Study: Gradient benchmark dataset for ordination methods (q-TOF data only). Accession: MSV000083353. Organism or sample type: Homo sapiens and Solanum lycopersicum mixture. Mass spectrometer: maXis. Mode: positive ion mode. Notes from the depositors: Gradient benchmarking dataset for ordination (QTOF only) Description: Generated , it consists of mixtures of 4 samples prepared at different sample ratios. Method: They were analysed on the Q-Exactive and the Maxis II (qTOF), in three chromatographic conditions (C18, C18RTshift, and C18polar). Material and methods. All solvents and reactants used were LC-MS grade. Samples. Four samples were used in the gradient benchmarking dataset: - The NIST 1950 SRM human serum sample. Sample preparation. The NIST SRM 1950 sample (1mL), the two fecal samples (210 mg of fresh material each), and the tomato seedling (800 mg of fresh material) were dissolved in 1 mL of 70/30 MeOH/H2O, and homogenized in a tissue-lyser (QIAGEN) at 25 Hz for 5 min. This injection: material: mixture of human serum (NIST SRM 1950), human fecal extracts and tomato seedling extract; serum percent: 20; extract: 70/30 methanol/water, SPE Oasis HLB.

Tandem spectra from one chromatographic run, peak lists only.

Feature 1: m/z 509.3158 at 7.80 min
    137.1285;322
    139.1140;363
    144.0895;355
    149.0979;450
    161.1021;367
    165.0905;6753
    166.0924;1082
    177.0910;376
    179.1039;450
    187.1086;760
    205.1220;5015
    206.1200;673
    245.0473;10000
    246.0197;347
    246.0509;1309
    259.0620;805
    261.2078;326
    285.0785;5186
    286.0832;966
    299.1949;322

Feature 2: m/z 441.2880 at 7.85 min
    95.0838;2577
    98.9757;10000
    105.0666;2484
    121.0604;3633
    121.0969;3322
    149.0950;3851
    149.1286;2858
    159.0952;2577
    159.1148;4939
    163.1664;2516
    165.0880;7080
    175.1475;3230
    177.0084;2888
    177.0917;2577
    183.0628;2951
    205.1227;2733
    271.0808;2547
    293.1718;2795
    322.2095;2951
    331.1154;2484
    333.2104;6893
    335.1886;3790
    393.2286;3354

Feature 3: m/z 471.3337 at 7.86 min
    121.1014;940
    123.0767;718
    151.0732;2665
    160.0375;718
    163.1464;759
    176.0384;1023
    178.0489;1262
    191.1112;750
    196.0583;1667
    213.0914;2136
    226.0482;635
    227.1077;1097
    243.0546;767
    321.2771;10000
    322.2790;2161
    323.2765;685
    408.1431;701
    450.3226;750
    469.3217;1782

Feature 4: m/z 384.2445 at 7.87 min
    103.0526;388
    123.0426;307
    128.1073;205
    131.0481;2006
    132.0517;225
    133.0621;223
    135.0423;10000
    136.0468;760
    137.0499;221
    145.0598;201
    147.0443;235
    149.0583;402
    157.0601;349
    159.0432;364
    159.0796;257
    161.0600;1086
    171.0801;323
    173.0609;351
    175.0728;854
    187.0739;839
    199.0789;201
    201.0942;316
    283.1694;443

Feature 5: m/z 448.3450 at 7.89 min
    95.0809;221
    135.0805;271
    151.0732;1052
    152.0810;866
    163.1094;265
    164.0811;2067
    165.0885;508
    173.0926;207
    176.0808;302
    177.0883;338
    189.0907;1220
    191.1050;10000
    192.1095;1204
    193.1148;202
    196.0646;228
    203.1083;460
    412.3309;363
    430.3455;513
    431.3480;205

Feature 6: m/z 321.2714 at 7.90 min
    77.0355;607
    79.0524;1075
    81.0313;496
    81.0672;1946
    87.0416;518
    91.0525;5435
    93.0685;4211
    94.0715;521
    95.0476;1455
    95.0838;10000
    96.0867;594
    97.1022;442
    105.0680;5220
    107.0842;4028
    109.0642;644
    109.0993;5400
    113.0590;3071
    117.0688;1410
    119.0841;4067
    120.0908;496
    121.0999;3000
    123.0794;764
    123.1143;521
    130.0778;594
    131.0838;3423
    132.0862;445
    133.1002;3347
    135.1147;1936
    145.0994;1796
    147.1151;1353
    149.1320;619
    151.1130;515
    159.1161;710
    161.1304;615
    173.1290;679
    303.2629;624

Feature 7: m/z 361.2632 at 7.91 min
    95.0803;2148
    98.9746;10000
    99.9783;2283
    109.0999;2935
    116.9826;6253
    158.0096;2717
    189.1215;2935
    191.1171;2202
    198.1312;2690
    249.1129;2065
    299.1514;2338
    321.2614;2092
    359.2795;2038
    359.3369;2446

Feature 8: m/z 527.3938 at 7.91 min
    95.0829;399
    98.9733;2971
    109.1006;723
    116.9822;532
    123.1149;352
    134.9958;315
    136.1137;219
    149.1330;332
    155.0079;252
    168.1150;239
    180.1169;250
    184.0726;335
    189.1214;10000
    190.1251;354
    191.1199;311
    198.1267;5767
    210.1372;404
    229.0409;227
    232.0579;369
    321.2755;834
    322.2802;224
    335.2234;786
    336.2347;326
    358.2612;3601
    358.7650;1635
    359.2305;221
    359.2643;641
    361.2690;214
    377.2354;3896
    378.2371;773

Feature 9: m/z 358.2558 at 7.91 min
    93.0693;1619
    95.0832;1049
    96.0885;800
    98.9739;10000
    102.9622;570
    107.0853;1383
    108.0875;587
    109.0987;3115
    110.1025;640
    113.0571;522
    116.9824;2092
    121.1001;1310
    123.1154;757
    133.0997;1379
    134.1022;787
    134.9934;1205
    135.1139;922
    136.1208;618
    145.1037;522
    147.1135;726
    148.1194;661
    149.1303;1083
    153.0044;714
    159.1104;944
    163.1464;770
    168.1153;835
    177.1325;692
    189.1206;6831
    198.1260;2109
    223.0953;609
    264.2408;831
    279.2649;679
    295.1544;657
    321.2750;1205
    323.2888;492
    335.2254;2571

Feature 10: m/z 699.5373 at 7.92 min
    189.1213;668
    198.1272;862
    358.2623;1866
    358.7646;1151
    359.2664;357
    361.2703;10000
    362.2737;2224
    363.2777;275
    377.2358;247

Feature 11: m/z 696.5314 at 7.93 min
    189.1210;1467
    198.1262;1730
    358.2631;5444
    358.7652;2571
    359.2647;585
    361.2702;10000
    362.2740;755
    377.2358;756

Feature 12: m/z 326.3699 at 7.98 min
    95.0853;899
    186.2218;10000
    187.2253;1734

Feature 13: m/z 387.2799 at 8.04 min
    117.0671;679
    121.1013;679
    123.0814;468
    130.9994;573
    135.0787;757
    139.0759;501
    149.0918;1041
    151.0737;2927
    158.0708;440
    161.0951;484
    170.9896;523
    175.1113;2661
    176.0964;462
    176.9917;473
    177.0892;868
    187.1063;696
    189.1234;506
    191.1077;10000
    192.1084;684
    205.1214;2783
    242.1506;534
    337.2075;479
    345.1818;484
    384.2665;434

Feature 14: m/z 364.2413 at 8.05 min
    81.0659;420
    95.0837;1846
    96.0879;425
    108.0423;1399
    110.0565;651
    121.0993;673
    136.0373;10000
    137.0403;856
    151.0744;452
    154.0458;538
    211.2089;1168
    217.9907;425
    248.1235;431
    320.2560;608
    339.2250;506
    346.2342;2471

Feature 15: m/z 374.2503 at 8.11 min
    91.0554;303
    93.0640;335
    94.0607;350
    107.0771;374
    109.0250;303
    109.1003;657
    119.0835;635
    130.9995;1674
    133.0621;314
    144.9769;314
    145.0982;374
    149.0109;2455
    149.1344;778
    167.0249;1177
    175.1432;624
    183.1217;317
    191.0209;385
    197.1185;542
    204.1805;275
    231.0874;342
    263.2363;475
    319.1926;4155
    320.1928;899
    337.1637;660
    337.2046;10000
    338.2093;2416
    339.2125;446
    341.1744;278
    355.2143;621
    356.2205;346
    356.3474;357

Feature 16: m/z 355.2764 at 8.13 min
    81.0682;2859
    91.0515;1335
    93.0679;2491
    95.0837;10000
    96.0829;969
    97.0631;547
    97.0996;1122
    105.0669;2593
    107.0850;4272
    109.0988;6948
    111.0804;623
    119.0845;2725
    121.0991;3408
    123.0776;442
    123.1162;3032
    133.0995;3169
    134.1025;881
    135.1145;2744
    137.1309;752
    147.1149;3005
    149.1293;2922
    161.1322;3298
    163.1479;1929
    167.1410;629
    175.1467;2356
    176.1506;448
    177.1612;626
    189.1626;1227
    203.1770;861
    245.2233;2235
    246.2331;460
    263.2024;460
    263.2365;4434
    264.2480;484
    337.2729;1423
    338.2821;674

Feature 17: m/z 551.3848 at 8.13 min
    95.0842;623
    109.0993;812
    119.0869;266
    123.1155;470
    130.9998;1416
    135.1188;268
    139.1140;281
    149.0098;1898
    149.1294;278
    153.1272;227
    163.1469;232
    167.0220;1259
    175.1487;419
    191.0212;234
    193.1579;306
    197.1170;1333
    206.1221;351
    223.0456;717
    245.0403;266
    245.2258;304
    263.2351;912
    264.2326;227
    319.1934;2240
    320.1989;850
    329.1529;223
    337.1554;300
    337.2049;10000
    337.2762;461
    338.2058;2162
    339.1977;281
    355.2129;548
    369.3339;344
    374.2563;1761
    374.7632;512
    375.2639;227
    393.2260;370

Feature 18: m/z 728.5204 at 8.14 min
    149.0102;206
    197.1188;788
    206.1251;298
    263.2351;331
    319.1966;435
    337.2034;1598
    337.2730;468
    338.2072;353
    374.2560;2883
    374.7587;1466
    375.2526;751
    376.2573;264
    377.2662;10000
    378.2731;942
    393.2326;443

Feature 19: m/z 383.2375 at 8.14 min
    91.0533;5508
    109.1014;4050
    121.0968;4079
    131.0867;3847
    137.1384;3702
    142.9996;5830
    147.1159;6501
    151.0049;4228
    157.0104;10000
    160.1005;6907
    166.9894;3586
    167.0122;4605
    168.9855;4460
    171.0241;5450
    173.1042;4985
    179.9842;3265
    181.0539;6559
    185.0129;5334
    188.9991;7375
    201.0135;4315
    203.0169;4286
    213.0066;3089
    213.0370;3118
    215.0211;6004
    217.0162;3294
    220.9898;3089
    229.0311;4344
    231.0103;5421
    243.0238;5946
    259.0316;3963
    263.2336;5508
    281.1006;3644
    333.1413;5566
    334.1558;4956
    335.1637;6704
    336.1593;3178

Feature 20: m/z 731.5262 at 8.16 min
    319.1905;206
    337.2032;568
    374.2569;390
    375.2509;1130
    376.2565;373
    377.1998;251
    377.2654;10000
    378.2679;2466
    379.2710;326
    393.2325;266
    403.2835;226

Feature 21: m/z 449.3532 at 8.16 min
    109.1006;387
    111.0450;308
    123.0795;252
    135.0813;400
    135.1162;266
    137.0569;299
    137.1315;247
    151.0738;10000
    152.0782;770
    153.0832;244
    159.0805;328
    161.0972;274
    163.0737;459
    164.0818;308
    165.0900;1594
    166.0946;407
    166.9861;402
    173.0965;679
    175.1088;538
    177.0904;3708
    178.0948;550
    184.9487;770
    189.0854;417
    191.1047;5684
    192.1099;666
    193.1171;444
    201.0968;284
    203.1053;701
    205.1203;2607
    206.1221;252
    217.1185;666
    221.1160;311
    231.1365;639
    245.0341;380
    331.1742;457
    391.2412;257

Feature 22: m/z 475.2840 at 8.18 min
    106.0596;336
    119.0866;344
    142.9366;308
    155.0084;364
    165.0904;432
    167.0718;320
    185.0490;328
    251.0009;360
    251.0467;10000
    252.0459;1092
    307.1084;8579
    308.1121;1152
    363.1689;4600
    364.1804;964
    419.2370;412

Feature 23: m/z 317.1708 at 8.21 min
    95.0858;6772
    97.9654;4245
    110.9749;7416
    128.9822;5376
    133.1002;7201
    168.0389;4191
    171.0293;7040
    175.1090;4946
    179.0225;7255
    182.9958;4352
    185.0533;5483
    187.1079;9943
    189.0446;5483
    203.0571;7738
    207.0526;5859
    217.0659;4191
    227.1040;4678
    245.1052;10000
    257.1045;6020
    279.1238;4839
    297.1398;8382
    305.1458;5644

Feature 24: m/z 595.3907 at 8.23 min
    317.1778;10000
    318.1802;1394
    335.1882;5430
    336.1902;1166
    358.2044;392

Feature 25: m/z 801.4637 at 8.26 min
    86.0081;828
    143.0648;903
    164.1058;818
    209.0719;934
    229.0240;1210
    311.1488;913
    314.2778;871
    333.2017;1338
    334.2073;1285
    335.2534;977
    343.2235;828
    483.3472;2783
    484.3536;2644
    485.3678;3707
    486.3584;2548
    487.1755;956
    487.3193;1008
    491.2583;10000
    492.2623;2983
    493.2746;1062
    519.2604;1689
    519.2958;945
    520.2761;1274
    524.2623;977
    551.2815;5459
    553.2893;818
    559.4018;1210
    639.4261;903
    703.4103;1444
    718.4802;1008

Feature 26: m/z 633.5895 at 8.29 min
    95.0844;5146
    97.0992;2764
    109.0990;10000
    110.1036;1925
    111.1151;4578
    123.1139;4053
    124.1237;660
    125.1307;1154
    137.1301;4360
    138.1334;623
    139.1482;598
    151.1484;1561
    165.1669;1042
    207.2135;1586
    235.2416;715
    263.2680;3264
    264.2756;833
    281.2832;4541
    282.2842;1665
    299.2958;3220
    300.2907;734
    315.1650;876
    315.2025;679
    315.2275;784
    317.1796;4700
    318.1708;864
    321.1294;876
    321.2435;1333
    335.1863;3386
    336.1912;1431
    373.2571;679
    532.3079;617
    583.4655;592
    584.4751;746
    631.4156;901
    631.4593;778

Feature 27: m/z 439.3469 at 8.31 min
    107.0850;3406
    109.1000;2402
    119.0852;1936
    121.0999;4788
    123.1154;1266
    133.0970;2025
    135.1161;3438
    147.1123;2009
    149.1300;2151
    161.1307;2773
    163.1487;1444
    173.1268;790
    175.1496;1904
    176.1503;775
    177.1600;1188
    189.1630;8345
    190.1640;1371
    191.1768;3066
    192.1792;1412
    201.1625;3982
    203.1778;10000
    204.1824;2000
    205.1929;2188
    215.1815;1716
    217.1955;1224
    230.1980;864
    231.2121;1769
    247.1624;1407
    249.1882;790
    261.1838;769
    269.2267;1000
    283.2376;2266
    284.2424;853
    315.2257;801
    393.3489;2109
    437.1917;2428

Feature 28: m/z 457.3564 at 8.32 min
    95.0838;569
    96.0876;356
    105.0675;341
    107.0822;303
    109.0995;399
    119.0842;678
    123.1110;320
    133.0992;1295
    135.1150;504
    136.1165;373
    145.1028;322
    147.1134;699
    153.0897;629
    159.1094;378
    161.1299;724
    163.1482;552
    165.0904;428
    165.1229;349
    167.1056;390
    175.1481;617
    177.1656;567
    189.1618;2201
    191.1784;4871
    192.1813;746
    201.1625;504
    203.1778;10000
    204.1843;804
    205.1922;867
    217.1961;734
    221.1894;794
    231.2076;588
    233.1917;322
    235.1656;327
    236.1690;307
    249.1839;1812
    297.2139;395

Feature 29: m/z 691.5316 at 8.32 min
    125.0174;341
    184.0710;1710
    317.1873;220
    335.1550;245
    337.1191;320
    337.2071;216
    341.1551;320
    374.2996;836
    375.2497;10000
    375.3037;226
    376.2544;2220
    377.2530;379

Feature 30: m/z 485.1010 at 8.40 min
    135.0393;4091
    175.0853;4142
    175.1503;4142
    185.8886;3987
    203.1763;5438
    224.0644;4197
    225.0409;8029
    226.0445;5906
    227.0357;6472
    267.1620;3987
    299.0567;5748
    300.0632;8601
    301.0556;10000
    357.0659;4714
    483.3485;5386

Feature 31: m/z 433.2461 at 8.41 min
    83.0500;837
    95.0830;476
    109.0963;842
    112.9989;556
    119.0819;587
    121.1020;671
    151.0751;10000
    152.0782;531
    160.0359;491
    175.1436;411
    179.0703;652
    189.1243;471
    191.1094;837
    215.1138;411
    219.1362;451
    360.7666;461
    373.2339;1949
    374.2431;461

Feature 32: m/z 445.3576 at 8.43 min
    137.0945;739
    149.0951;391
    165.0898;10000
    166.0939;1161
    177.0897;515
    189.0900;416
    191.1070;223
    203.1058;1420
    217.1220;278

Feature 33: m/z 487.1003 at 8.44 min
    101.0586;303
    135.1147;335
    150.0672;268
    165.0929;291
    180.1039;224
    183.1287;224
    207.1738;297
    225.0617;233
    301.0505;224
    303.0523;303
    321.2789;597
    322.2794;373
    484.3541;437
    485.1082;2554
    485.2607;306
    485.3576;10000

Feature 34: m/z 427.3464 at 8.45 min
    107.0885;428
    117.9930;390
    137.0928;1588
    149.0962;2000
    150.0992;474
    151.0754;1046
    153.0072;398
    165.0887;10000
    166.0936;974
    167.0997;368
    175.0610;377
    175.1178;525
    176.0835;508
    177.0777;720
    178.0936;767
    179.1115;373
    189.0907;3748
    190.0945;436
    191.1048;1444
    201.1248;360
    203.1053;7480
    204.1093;1401
    205.1178;779
    215.1830;326
    217.1223;839
    231.1354;352
    245.1481;707
    349.2076;911
    367.2172;326

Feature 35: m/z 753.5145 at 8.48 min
    125.0212;356
    184.0736;397
    269.1124;261
    293.2482;367
    374.3069;420
    375.2503;10000
    376.2540;1782
    377.2553;369
    385.1885;316
    401.2655;9224
    402.2682;2673
    403.2777;868

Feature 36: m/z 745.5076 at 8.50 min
    184.0693;246
    333.2427;291
    375.2499;10000
    376.2552;2324
    377.2596;282
    393.2615;8652
    394.2637;1853
    395.2643;485

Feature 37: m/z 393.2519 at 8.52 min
    93.0690;6102
    95.0844;4105
    121.1014;4683
    131.0811;4156
    146.1029;5263
    159.0841;4366
    169.0116;5102
    184.0768;5527
    205.0852;4420
    265.1135;5049
    333.2377;10000

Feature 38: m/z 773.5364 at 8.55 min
    155.0098;228
    173.1321;239
    184.0720;1063
    194.0124;245
    289.1823;529
    307.2231;1069
    329.1556;260
    375.2514;225
    391.2314;359
    392.2267;257
    393.2602;9844
    394.2637;1918
    395.2682;520
    401.2672;394
    403.2820;10000
    404.2866;1932
    405.2875;453
    493.2689;260
    595.3934;876
    625.6549;254

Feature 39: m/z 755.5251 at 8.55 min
    115.9618;320
    177.0899;337
    184.0711;1340
    203.1061;371
    313.2770;375
    353.2265;268
    374.2001;320
    374.3051;522
    375.2502;10000
    376.2550;2578
    379.2750;340
    403.2820;7866
    404.2865;2169
    752.4629;371

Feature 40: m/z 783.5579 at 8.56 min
    184.0722;1093
    401.2617;513
    403.2818;10000
    404.2836;3206
    405.2833;200
